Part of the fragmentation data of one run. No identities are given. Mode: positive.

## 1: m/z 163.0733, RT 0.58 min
98.014 8.83; 105.033 75.24; 109.022 6.86; 120.078 11.77; 127.073 10.05; 129.092 6.37; 130.836 6.13; 146.063 7.60; 146.100 7.84; 163.076 100.00

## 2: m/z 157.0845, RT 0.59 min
99.043 12.04; 111.081 10.70; 112.076 16.72; 115.968 10.03; 116.064 15.38; 132.954 9.36; 139.041 14.38; 139.072 10.03; 144.140 10.37; 157.084 100.00

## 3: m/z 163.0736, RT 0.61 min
95.032 7.30; 105.034 100.00; 106.038 7.57; 117.980 8.11; 135.076 7.57; 138.037 11.62; 144.057 8.38; 148.016 7.30; 152.999 7.03; 163.076 98.63

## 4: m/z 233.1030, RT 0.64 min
95.058 49.07; 122.074 47.16; 127.956 62.24; 130.089 56.61; 132.007 49.07; 164.923 50.96; 179.001 79.23; 187.144 88.69; 197.013 58.47; 218.059 100.00

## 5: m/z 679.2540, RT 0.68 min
208.779 3.18; 337.105 73.97; 338.107 16.05; 365.135 100.00; 366.141 35.72; 367.143 5.77; 416.275 3.25

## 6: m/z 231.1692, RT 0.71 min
86.095 100.00; 130.087 11.63; 165.991 10.85; 185.174 12.79; 194.052 13.95; 199.122 12.40; 213.156 11.63; 215.019 12.40; 215.090 17.44; 231.170 67.43

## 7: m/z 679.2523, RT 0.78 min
337.103 55.27; 338.103 8.79; 339.102 4.12; 365.135 100.00; 366.135 17.49; 367.141 3.73; 397.192 3.19; 484.131 3.42

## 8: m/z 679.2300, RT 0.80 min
181.091 3.42; 337.104 56.45; 338.106 9.72; 365.089 10.71; 365.136 100.00; 366.139 39.60; 367.131 8.01; 435.971 4.41; 518.120 3.96

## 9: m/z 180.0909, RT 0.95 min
83.072 4.84; 118.045 12.82; 124.049 9.55; 125.095 8.83; 128.053 4.56; 137.027 4.84; 143.108 8.12; 171.085 74.95; 173.053 6.12; 180.092 100.00

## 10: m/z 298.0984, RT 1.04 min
103.023 14.32; 105.042 12.47; 136.063 100.00; 165.029 8.49; 183.099 44.29; 184.066 11.67; 184.101 10.88; 218.083 9.81; 296.102 11.67; 298.100 20.69

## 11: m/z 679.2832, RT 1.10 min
337.108 48.56; 338.074 3.09; 338.110 8.84; 365.138 100.00; 366.142 32.50; 367.148 4.71

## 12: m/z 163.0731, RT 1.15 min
90.947 4.81; 105.033 66.85; 118.067 8.83; 123.041 4.28; 125.044 8.29; 144.134 10.16; 163.076 100.00

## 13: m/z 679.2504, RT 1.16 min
243.101 3.56; 266.819 3.27; 337.067 5.03; 337.106 43.70; 338.116 5.14; 365.084 3.27; 365.136 100.00; 366.138 23.10

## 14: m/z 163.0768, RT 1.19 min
89.058 5.32; 105.034 91.31; 109.062 5.32; 118.979 7.00; 127.006 8.12; 137.012 6.45; 137.037 5.04; 143.971 6.45; 151.033 7.84; 163.075 100.00

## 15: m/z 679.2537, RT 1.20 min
337.105 35.69; 338.113 7.88; 365.087 3.11; 365.134 100.00; 366.140 24.27

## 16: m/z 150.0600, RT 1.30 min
87.025 7.43; 88.077 7.91; 95.051 6.23; 105.034 100.00; 109.060 6.71; 119.055 9.59; 132.008 12.71; 138.051 8.39; 147.054 6.95; 150.062 91.40

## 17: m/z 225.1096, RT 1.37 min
105.033 9.51; 161.061 10.03; 164.076 6.34; 179.071 26.42; 184.970 12.85; 188.977 6.51; 197.011 10.91; 207.063 14.61; 215.024 7.57; 225.109 100.00

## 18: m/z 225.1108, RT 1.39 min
110.039 9.79; 159.943 9.50; 160.052 12.16; 161.058 13.95; 167.145 9.20; 172.959 9.20; 179.067 14.83; 182.122 10.09; 207.101 9.79; 225.110 100.00

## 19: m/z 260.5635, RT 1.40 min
105.047 42.60; 115.999 46.29; 145.052 51.86; 166.048 59.28; 201.008 44.43; 204.956 50.00; 220.966 48.14; 224.031 100.00; 226.995 62.94; 243.157 66.65

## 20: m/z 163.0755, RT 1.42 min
105.033 58.06; 117.982 7.79; 120.025 10.49; 124.049 6.18; 128.026 7.79; 130.049 6.18; 137.956 5.65; 150.990 4.57; 161.061 5.65; 163.073 100.00

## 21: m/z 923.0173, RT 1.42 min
247.934 18.74; 319.927 7.48; 341.937 7.75; 453.952 11.26; 545.965 8.38; 565.961 18.20; 677.973 21.08; 789.995 49.56; 790.987 11.17; 923.013 100.00

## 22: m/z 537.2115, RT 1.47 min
149.061 7.67; 209.085 3.59; 223.102 7.07; 223.140 6.08; 225.110 23.80; 337.105 100.00; 338.109 21.31; 339.125 6.37; 365.141 9.76; 463.235 3.78

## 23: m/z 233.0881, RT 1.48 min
105.031 100.00; 114.974 24.79; 134.973 23.15; 163.079 28.94; 165.073 28.11; 178.996 28.94; 191.957 35.54; 209.060 32.23; 215.022 58.70; 216.133 31.40

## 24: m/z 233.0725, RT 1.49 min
105.029 57.89; 124.116 42.11; 160.976 30.52; 197.116 25.25; 209.067 100.00; 210.066 26.32; 215.002 23.16; 215.146 23.16; 218.069 27.36; 231.087 29.47

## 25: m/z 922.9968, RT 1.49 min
247.934 35.97; 250.910 28.47; 319.939 14.42; 321.929 41.02; 453.951 33.15; 565.966 34.46; 566.948 15.92; 677.968 70.45; 678.988 15.17; 789.990 100.00

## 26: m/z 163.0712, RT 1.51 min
105.012 4.30; 105.033 81.49; 122.030 7.31; 139.049 5.81; 140.040 17.20; 149.037 9.46; 153.028 8.60; 163.074 100.00

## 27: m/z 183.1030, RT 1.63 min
95.085 20.65; 123.084 30.54; 125.057 23.95; 137.095 14.37; 141.960 22.75; 155.110 14.37; 159.969 33.84; 165.090 20.06; 177.976 14.67; 183.102 100.00

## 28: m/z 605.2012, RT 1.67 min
123.044 10.61; 139.039 40.84; 161.065 13.18; 207.063 14.79; 291.088 100.00; 292.093 16.39; 293.097 17.69; 337.117 27.98; 365.137 36.65; 366.140 11.25

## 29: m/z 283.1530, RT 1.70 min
128.068 12.99; 138.030 11.36; 173.048 11.36; 183.910 10.39; 206.076 10.71; 236.113 11.36; 240.155 10.71; 265.105 12.01; 265.139 12.66; 283.151 100.00

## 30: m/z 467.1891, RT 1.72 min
138.093 9.34; 181.052 15.92; 243.969 12.46; 258.059 13.15; 287.112 9.00; 340.075 9.34; 374.129 12.11; 403.083 11.42; 457.283 11.42; 467.194 100.00

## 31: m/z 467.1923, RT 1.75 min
160.995 6.58; 176.069 7.86; 187.072 7.64; 195.034 8.70; 209.081 7.86; 247.086 7.86; 303.132 6.79; 317.092 7.64; 388.124 10.83; 467.190 100.00

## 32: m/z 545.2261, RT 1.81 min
149.053 4.51; 158.096 28.17; 159.102 4.59; 169.089 3.96; 214.089 16.30; 231.114 50.73; 232.114 8.07; 233.080 27.61; 337.104 100.00; 338.108 17.64

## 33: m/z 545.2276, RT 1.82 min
154.065 4.21; 158.092 6.81; 231.113 47.00; 232.116 5.83; 233.079 10.61; 234.079 4.94; 260.997 3.73; 337.106 100.00; 338.108 11.75; 505.122 4.29

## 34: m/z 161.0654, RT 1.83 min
95.049 7.71; 97.991 5.57; 105.034 11.13; 114.090 9.85; 118.991 6.00; 122.037 5.14; 123.019 5.78; 139.054 12.42; 147.050 5.78; 161.066 100.00

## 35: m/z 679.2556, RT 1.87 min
337.105 45.61; 338.110 13.49; 365.065 3.17; 365.137 100.00; 366.139 13.54

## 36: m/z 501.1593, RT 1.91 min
137.060 16.04; 161.089 6.73; 203.057 9.31; 214.111 7.72; 269.057 9.11; 295.114 6.73; 319.111 6.93; 451.658 9.70; 499.170 17.22; 501.158 100.00

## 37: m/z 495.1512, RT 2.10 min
133.049 10.52; 185.081 27.56; 209.078 14.49; 267.101 9.11; 317.114 12.38; 335.099 9.11; 337.100 16.36; 347.131 10.28; 375.206 12.15; 495.150 100.00

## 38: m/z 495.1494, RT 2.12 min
179.037 8.48; 209.078 7.49; 228.127 6.16; 234.084 7.49; 236.098 5.99; 283.101 5.99; 283.159 8.48; 337.101 15.98; 391.825 8.32; 495.151 100.00

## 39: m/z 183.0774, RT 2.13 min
123.082 4.79; 139.052 6.14; 148.060 4.86; 159.970 4.07; 160.061 2.71; 161.066 11.32; 163.025 3.03; 165.094 3.67; 181.038 2.63; 183.079 100.00

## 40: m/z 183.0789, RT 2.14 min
113.964 14.07; 135.079 5.18; 141.961 12.78; 145.019 5.02; 148.056 5.50; 159.968 12.13; 161.067 5.66; 163.026 9.06; 166.059 5.18; 183.080 100.00

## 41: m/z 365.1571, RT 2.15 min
86.096 10.34; 185.134 7.12; 224.088 6.27; 230.088 5.76; 262.066 6.10; 305.156 15.26; 319.769 7.46; 353.124 6.27; 363.084 7.63; 363.159 100.00

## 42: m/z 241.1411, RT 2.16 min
84.081 7.06; 105.032 9.25; 114.092 12.89; 128.079 9.00; 152.062 8.27; 153.052 6.81; 163.075 8.03; 164.072 7.06; 208.151 7.30; 241.143 100.00

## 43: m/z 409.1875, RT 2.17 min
161.062 5.76; 195.066 11.35; 233.079 12.43; 241.138 10.81; 269.993 6.85; 365.143 10.99; 373.142 7.21; 391.188 34.23; 407.106 9.55; 409.186 100.00

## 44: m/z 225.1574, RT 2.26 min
105.032 7.73; 149.061 6.56; 149.094 7.73; 152.106 7.03; 166.075 7.50; 179.068 8.43; 201.039 6.32; 207.150 23.18; 208.148 22.01; 225.157 100.00

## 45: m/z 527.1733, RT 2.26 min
167.073 7.35; 215.020 7.97; 267.113 6.12; 276.098 10.11; 329.068 7.04; 337.102 9.95; 365.141 11.33; 383.133 7.20; 524.218 10.57; 527.176 100.00

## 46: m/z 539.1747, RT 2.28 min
223.089 7.62; 245.079 11.70; 281.133 9.93; 283.154 8.51; 293.349 6.38; 337.097 19.68; 338.107 8.86; 365.141 7.09; 366.138 11.52; 539.173 100.00

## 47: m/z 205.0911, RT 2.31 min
139.055 10.61; 145.015 2.04; 149.092 2.88; 161.066 5.69; 174.060 1.98; 183.077 19.85; 189.044 4.14; 192.043 1.86; 197.015 2.34; 205.091 100.00

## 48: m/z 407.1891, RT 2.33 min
163.076 1.70; 191.051 1.34; 237.094 1.38; 243.072 1.34; 282.989 1.45; 349.185 8.91; 350.192 2.14; 373.758 1.48; 405.023 1.81; 407.190 100.00

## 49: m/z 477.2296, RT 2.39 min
247.119 3.43; 251.088 5.17; 251.122 2.74; 337.068 3.24; 337.108 15.95; 338.107 3.30; 393.136 2.55; 470.203 3.43; 475.150 4.74; 477.230 100.00

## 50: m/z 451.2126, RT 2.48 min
181.084 4.01; 233.081 14.22; 239.122 9.03; 249.063 4.16; 267.060 5.34; 277.088 3.53; 347.147 6.68; 357.673 3.53; 393.210 13.35; 451.214 100.00

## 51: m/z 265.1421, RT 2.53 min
105.032 29.61; 159.081 7.24; 182.044 10.75; 195.050 10.96; 207.098 30.49; 215.022 13.38; 221.128 8.99; 239.159 7.46; 249.151 10.09; 265.142 100.00

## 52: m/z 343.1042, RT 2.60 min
105.034 12.98; 163.076 100.00; 164.078 11.33; 173.092 3.78; 181.049 34.06; 182.049 5.11; 183.150 4.56; 199.182 6.37; 341.159 4.72; 341.193 5.90

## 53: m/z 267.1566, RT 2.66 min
159.078 4.37; 171.080 3.45; 221.165 3.30; 249.079 3.30; 249.112 3.60; 250.115 4.83; 254.160 2.84; 265.120 4.68; 265.150 4.21; 267.158 100.00

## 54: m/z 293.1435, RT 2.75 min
111.043 9.64; 132.101 7.13; 137.048 13.21; 151.039 8.18; 207.052 14.67; 262.066 7.34; 271.129 18.44; 277.090 19.70; 291.165 18.03; 293.143 100.00

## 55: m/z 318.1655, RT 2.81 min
105.032 9.64; 106.040 3.14; 149.059 14.55; 150.063 14.66; 185.043 2.74; 186.045 2.57; 190.051 2.57; 281.164 2.57; 294.145 3.14; 318.166 100.00

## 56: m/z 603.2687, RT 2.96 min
181.048 5.50; 209.048 4.68; 227.059 18.74; 245.070 41.46; 246.074 5.60; 263.080 52.10; 264.082 4.06; 415.163 100.00; 416.168 21.63; 433.173 4.30

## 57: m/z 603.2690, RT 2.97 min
181.049 3.56; 209.048 4.86; 227.057 12.82; 245.070 38.38; 246.075 3.58; 263.080 42.48; 281.090 3.53; 415.164 100.00; 416.167 22.81; 433.176 5.01

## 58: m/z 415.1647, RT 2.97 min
153.026 6.60; 167.068 8.92; 209.051 10.43; 217.083 6.26; 227.062 19.47; 245.071 55.71; 246.070 11.47; 263.082 73.68; 264.082 7.42; 415.165 100.00

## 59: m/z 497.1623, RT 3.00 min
89.060 10.38; 107.050 8.84; 133.063 5.86; 133.083 15.21; 182.071 5.76; 307.145 6.06; 357.112 11.00; 490.266 10.49; 490.762 8.53; 497.163 100.00

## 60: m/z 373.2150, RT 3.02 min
89.059 100.00; 133.084 40.11; 144.078 40.67; 166.090 50.68; 177.110 26.17; 178.118 16.43; 188.105 29.52; 193.158 35.11; 210.113 19.49; 211.168 42.63

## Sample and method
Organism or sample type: Homo sapiens
MS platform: maXis
Material: feces
Project: Danone fermentation study
Accession: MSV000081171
